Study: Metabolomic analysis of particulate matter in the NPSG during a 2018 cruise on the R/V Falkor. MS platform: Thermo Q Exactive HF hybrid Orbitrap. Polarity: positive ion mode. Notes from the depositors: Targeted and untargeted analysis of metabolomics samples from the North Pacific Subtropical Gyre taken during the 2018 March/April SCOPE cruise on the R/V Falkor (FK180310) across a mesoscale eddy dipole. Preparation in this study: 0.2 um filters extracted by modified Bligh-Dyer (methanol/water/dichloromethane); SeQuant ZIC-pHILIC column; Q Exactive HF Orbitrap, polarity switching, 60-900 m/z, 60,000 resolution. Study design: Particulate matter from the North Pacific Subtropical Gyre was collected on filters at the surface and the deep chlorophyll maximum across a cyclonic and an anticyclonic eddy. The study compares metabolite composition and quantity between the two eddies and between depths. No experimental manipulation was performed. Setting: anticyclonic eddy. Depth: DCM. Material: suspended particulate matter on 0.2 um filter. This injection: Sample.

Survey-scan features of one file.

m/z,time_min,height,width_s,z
336.202,11.13,2.5e5,197,-
124.076,11.13,2.4e5,392,-
101.060,11.13,2.1e5,478,-
123.117,11.13,1.7e5,207,-
195.102,11.13,1.1e5,370,-
165.064,11.13,1.0e5,44,-
149.096,11.13,8.2e4,159,-
406.244,11.13,7.5e4,144,-
348.238,11.13,6.9e4,146,-
128.071,11.13,5.7e4,199,-
104.082,11.13,5.6e4,115,-
285.133,11.13,4.7e4,26,-
434.239,11.13,4.5e4,9,-
228.160,11.13,4.4e4,65,-
136.022,11.13,4.3e4,36,-
354.939,11.13,4.2e4,15,-
87.056,11.13,4.0e4,29,-
300.181,11.13,3.9e4,15,-
171.102,11.15,2.2e5,479,-
227.018,11.15,1.9e5,192,-
170.118,11.15,1.5e5,397,-
193.122,11.15,1.4e5,282,-
276.181,11.15,1.4e5,194,-
105.070,11.15,1.2e5,315,-
213.149,11.15,1.0e5,173,-
271.154,11.15,8.9e4,213,-
169.122,11.15,8.0e4,400,-
285.170,11.15,7.5e4,130,-
89.108,11.15,7.2e4,189,-
272.970,11.15,6.9e4,37,-
168.102,11.15,6.6e4,281,-
360.238,11.15,6.5e4,173,-
137.060,11.15,5.7e4,198,-
383.400,11.15,5.0e4,9,-
232.191,11.15,4.5e4,18,-
327.180,11.15,4.0e4,25,-
144.052,11.15,4.0e4,15,-
313.164,11.15,3.8e4,15,-
197.117,11.16,1.7e5,430,-
146.081,11.16,1.1e5,197,-
308.170,11.16,1.1e5,197,-
184.181,11.16,9.8e4,176,-
125.107,11.16,8.4e4,301,-
166.086,11.16,8.3e4,141,-
418.244,11.16,6.4e4,143,-
173.117,11.16,4.7e4,29,-
376.197,11.16,4.6e4,8,-
275.149,11.16,4.2e4,9,-
434.275,11.16,4.1e4,7,-
179.054,11.19,6.5e4,13,-
392.264,11.19,5.6e4,111,-
152.047,11.19,4.3e4,6,-
226.107,11.19,4.2e4,5,-
501.914,11.19,3.9e4,9,-
299.185,11.21,3.7e4,6,-
90.092,11.22,7.8e4,179,-
163.075,11.22,6.8e4,220,-
122.072,11.22,4.8e4,81,-
184.073,11.24,5.4e4,27,-
228.131,11.24,4.6e4,36,-
95.049,11.25,8.1e4,7,-
224.128,11.25,6.0e4,25,-
214.144,11.25,5.0e4,78,-
240.123,11.25,3.6e4,5,-
133.101,11.28,6.9e4,306,-
141.000,11.28,4.3e4,8,-
147.117,11.30,5.3e4,126,-
96.045,11.31,4.0e4,23,-
159.117,11.31,3.8e4,6,-
137.132,11.31,3.7e4,4,-
237.987,11.33,2.1e5,188,-
120.973,11.33,5.2e4,22,-
396.037,11.33,4.7e4,93,-
275.149,11.33,4.5e4,28,-
279.001,11.33,4.1e4,12,-
157.134,11.34,4.8e4,103,-
313.164,11.34,4.3e4,5,-
244.191,11.34,4.1e4,11,-
132.102,11.36,2.9e5,210,-
211.133,11.36,2.4e5,417,-
130.086,11.36,2.4e5,482,-
75.056,11.36,1.3e5,192,-
69.045,11.36,9.8e4,623,-
64.017,11.36,8.4e4,178,-
364.197,11.36,7.0e4,197,-
318.112,11.36,5.1e4,49,-
216.123,11.36,4.8e4,18,-
216.005,11.36,4.7e4,26,-
232.191,11.36,4.5e4,8,-
183.113,11.36,3.7e4,14,-
344.207,11.36,3.7e4,8,-
362.217,11.37,1.8e5,197,-
116.107,11.37,1.6e5,212,-
332.207,11.37,1.1e5,179,-
199.133,11.37,5.7e4,159,-
236.113,11.37,5.6e4,19,-
165.114,11.37,4.9e4,92,-
308.990,11.37,4.7e4,40,-
402.249,11.37,3.7e4,10,-
182.024,11.39,3.6e4,10,-
